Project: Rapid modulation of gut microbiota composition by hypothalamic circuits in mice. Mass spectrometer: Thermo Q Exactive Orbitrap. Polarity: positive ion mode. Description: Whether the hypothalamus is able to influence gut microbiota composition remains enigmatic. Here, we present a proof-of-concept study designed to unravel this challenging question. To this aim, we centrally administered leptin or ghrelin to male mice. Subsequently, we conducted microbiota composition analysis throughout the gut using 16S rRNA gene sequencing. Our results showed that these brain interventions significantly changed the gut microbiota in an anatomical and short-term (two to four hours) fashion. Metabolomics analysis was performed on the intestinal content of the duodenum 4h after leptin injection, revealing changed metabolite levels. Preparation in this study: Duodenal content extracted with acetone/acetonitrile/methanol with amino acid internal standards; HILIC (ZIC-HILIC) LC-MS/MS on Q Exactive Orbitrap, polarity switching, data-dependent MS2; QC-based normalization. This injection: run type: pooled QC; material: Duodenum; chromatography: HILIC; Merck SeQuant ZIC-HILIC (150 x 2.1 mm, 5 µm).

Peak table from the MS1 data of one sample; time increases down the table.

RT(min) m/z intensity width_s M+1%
8.12 60.0810 1.1e6 20 -
8.12 413.2752 7.8e5 13 -
8.12 346.2330 7.7e5 13 -
8.12 794.6041 5.5e5 13 58
8.12 83.0659 1.6e5 36 -
8.12 820.6191 8.5e4 13 -
8.12 822.6344 6.0e4 13 -
8.17 768.5525 3.7e5 13 57
8.17 252.0722 3.1e5 14 -
8.17 798.5950 1.5e5 14 -
8.17 174.1488 6.8e4 20 -
8.23 217.1544 1.3e6 17 -
8.23 768.5870 1.2e6 14 45
8.23 387.2595 8.0e5 10 -
8.23 76.0757 6.4e5 10 -
8.23 140.0814 1.6e5 10 -
8.23 824.6509 1.2e5 10 -
8.23 419.2317 5.5e4 20 -
8.29 772.5842 1.2e6 17 51
8.29 84.2828 1.1e6 13 -
8.29 399.2597 8.1e5 17 -
8.29 800.6146 5.6e5 23 47
8.29 116.1069 4.8e5 10 -
8.29 443.2860 2.0e5 13 -
8.29 815.6304 1.9e5 13 -
8.29 184.0645 1.3e5 20 -
8.34 207.1126 1.6e6 10 -
8.34 175.1099 1.5e6 13 -
8.34 144.0807 1.1e6 10 -
8.34 744.5531 3.0e5 17 -
8.40 215.1390 1.5e6 13 -
8.40 889.7005 8.9e5 10 54
8.40 746.6047 6.2e5 16 -
8.40 374.2284 2.9e5 29 -
8.40 431.2862 1.9e5 20 -
8.45 83.0582 1.5e6 19 -
8.45 307.2229 1.2e6 13 -
8.50 429.2705 6.9e5 26 35
8.50 442.2666 5.2e5 9 -
8.50 526.3143 2.9e5 26 -
8.50 61.0843 2.9e5 10 -
8.50 80.0494 2.0e5 32 -
8.56 104.0769 9.3e5 13 -
8.56 82.0481 9.0e5 32 -
8.56 110.0199 7.8e5 35 -
8.56 138.1219 6.7e5 9 -
8.56 530.2975 6.0e5 19 -
8.56 75.0310 4.4e5 9 -
8.56 463.2543 3.6e5 19 -
8.56 86.0936 1.5e5 45 -
8.56 405.2148 1.2e5 39 -
8.61 385.2440 1.0e6 16 -
8.61 130.0973 9.5e5 13 -
8.61 360.1912 7.0e5 13 -
8.61 360.2124 5.7e5 35 -
8.61 417.2701 4.6e5 13 -
8.61 76.0757 4.4e5 16 -
8.61 456.2813 4.1e5 10 -
8.61 85.0283 3.9e5 16 -
8.61 122.0964 3.6e5 45 -
8.61 425.2756 2.9e5 13 -
8.66 811.6676 1.3e6 10 56
8.66 61.0399 1.3e6 39 -
8.66 146.9803 8.6e5 29 -
8.66 182.9851 7.7e5 35 -
8.66 88.0757 7.1e5 23 -
8.66 320.1632 7.1e5 16 -
8.66 116.1070 4.9e5 13 -
8.66 326.2071 4.8e5 19 -
8.66 785.6523 4.4e5 10 -
8.66 444.2811 3.7e5 13 -
8.66 200.1644 3.3e5 23 -
8.66 88.1120 3.2e5 26 -
8.66 504.2813 3.0e5 10 -
8.66 131.1179 2.6e5 19 -
8.66 488.3073 2.0e5 16 -
8.66 388.2536 1.6e5 81 -
8.66 569.3662 1.5e5 16 -
8.71 300.1914 1.2e6 19 -
8.71 231.1700 1.2e6 10 -
8.71 302.1493 9.0e5 13 -
8.71 407.2284 5.0e5 13 -
8.71 759.6347 4.7e5 10 -
8.71 445.2654 3.8e5 16 -
8.71 515.3171 3.3e5 16 -
8.71 831.6953 3.0e5 10 -
8.71 597.2868 2.7e5 13 -
8.71 205.1183 2.6e5 19 -
8.71 371.2283 2.0e5 16 -
8.71 92.0022 1.8e5 16 -
8.71 449.2409 1.5e5 19 -
8.71 364.1879 1.5e5 16 -
8.71 788.6703 1.2e5 16 -
8.71 106.0525 1.1e5 19 -
8.77 318.2018 1.5e6 10 -
8.77 701.5585 1.4e6 13 44
8.77 731.6054 1.4e6 13 -
8.77 132.0603 1.3e6 22 -
8.77 345.2128 1.1e6 13 -
8.77 173.1284 9.0e5 22 -
8.77 717.5898 6.1e5 10 -
8.77 415.2543 4.8e5 19 -
8.77 150.0773 3.9e5 10 -
8.77 184.0645 2.3e5 13 -
8.77 219.1340 1.3e5 23 -
8.77 472.3135 1.2e5 13 -
8.77 184.9856 9.7e4 19 -
8.82 383.2285 1.5e6 10 -
8.82 359.2283 1.1e6 29 21
8.82 442.2656 7.9e5 13 -
8.82 235.1108 5.8e5 19 -
8.82 403.2002 5.2e5 13 -
8.82 350.1740 4.3e5 10 -
8.82 132.1380 4.2e5 16 -
8.82 330.2020 3.4e5 13 -
8.82 431.2493 3.1e5 23 -
8.82 878.5332 1.5e5 16 -
8.82 217.1547 1.5e5 19 -
8.82 81.0250 6.6e4 45 -
8.88 144.0807 1.4e6 23 -
8.88 118.0861 7.1e5 39 -
8.88 182.0481 6.8e5 23 -
8.88 130.1087 6.0e5 23 -
8.88 560.3079 5.8e5 13 26
8.88 184.0724 5.7e5 20 -
8.88 67.0418 5.5e5 39 -
8.88 172.1191 5.2e5 10 -
8.88 391.2007 4.1e5 13 -
8.88 83.0811 2.9e5 19 -
8.88 474.2912 2.8e5 16 -
8.88 76.0393 2.3e5 39 -
8.88 359.1034 2.2e5 13 -
8.88 246.1333 1.8e5 19 -
8.88 377.1848 1.7e5 19 -
8.88 69.0448 1.3e5 32 -
8.88 389.1846 1.2e5 13 -
8.88 156.1384 1.1e5 32 -
8.88 361.2161 7.7e4 13 -
8.93 114.0913 9.4e5 23 -
8.93 274.1758 9.0e5 26 9
8.93 417.2345 5.9e5 13 -
8.93 346.1967 4.6e5 13 -
8.93 176.1281 4.4e5 19 -
8.93 114.0550 3.6e5 13 -
8.93 352.1865 3.4e5 16 -
8.93 186.1125 3.4e5 26 -
8.93 72.0808 1.4e5 23 -
8.93 476.2517 9.4e4 26 -
8.98 134.1175 4.8e5 16 -
8.98 223.1076 4.2e5 13 -
8.98 171.1491 3.4e5 36 -
8.98 659.3393 2.7e5 16 -
9.04 162.0758 6.3e5 13 -
9.04 433.2653 4.4e5 16 -
9.04 131.0817 2.0e5 16 -
9.09 138.0485 1.1e6 16 -
9.09 267.1337 9.4e5 13 -
9.09 630.3083 8.3e5 10 -
9.09 119.0896 7.1e5 10 -
9.09 486.2915 2.7e5 16 -
9.09 87.0440 2.5e5 16 -
9.09 113.0709 2.3e5 19 -
9.09 96.0574 1.0e5 32 -
9.15 468.3084 1.4e6 10 -
9.15 158.0678 1.3e6 13 -
9.15 104.0528 1.3e6 13 -
9.15 155.0686 1.3e6 13 -
9.15 151.0579 9.4e5 13 -
9.15 147.0764 5.1e5 19 -
9.15 102.0550 5.1e5 16 -
9.15 130.0499 2.0e5 13 -
9.15 559.3082 1.4e5 16 -
9.15 344.1638 8.5e4 29 -
9.15 489.2715 8.1e4 42 -
9.15 83.0689 5.8e4 23 -
9.20 145.1335 9.3e5 10 -
9.20 502.2875 1.7e5 19 -
9.20 187.1075 1.2e5 16 -
9.20 470.3328 1.2e5 16 -
9.20 358.1968 9.2e4 13 -
9.20 172.9563 8.5e4 55 -
9.20 115.0947 8.1e4 39 -
9.20 287.1792 7.3e4 19 -
9.20 80.0369 5.8e4 26 -
9.20 84.0443 4.7e4 32 -
9.25 162.0568 1.0e6 13 -
9.25 83.0579 7.0e5 26 -
9.25 161.0918 4.0e5 10 -
9.25 352.1861 2.2e5 10 -
9.25 300.1991 2.0e5 13 -
9.25 444.2809 1.4e5 13 -
9.25 121.0990 1.4e5 13 -
9.25 129.1022 1.3e5 19 -
9.25 101.0710 1.3e5 45 -
9.25 84.0662 9.0e4 19 -
9.25 186.9298 7.6e4 16 -
9.25 130.5333 7.1e4 23 -
9.25 403.2180 7.1e4 13 -
9.25 107.0603 6.8e4 19 -
9.25 89.5065 6.7e4 19 -
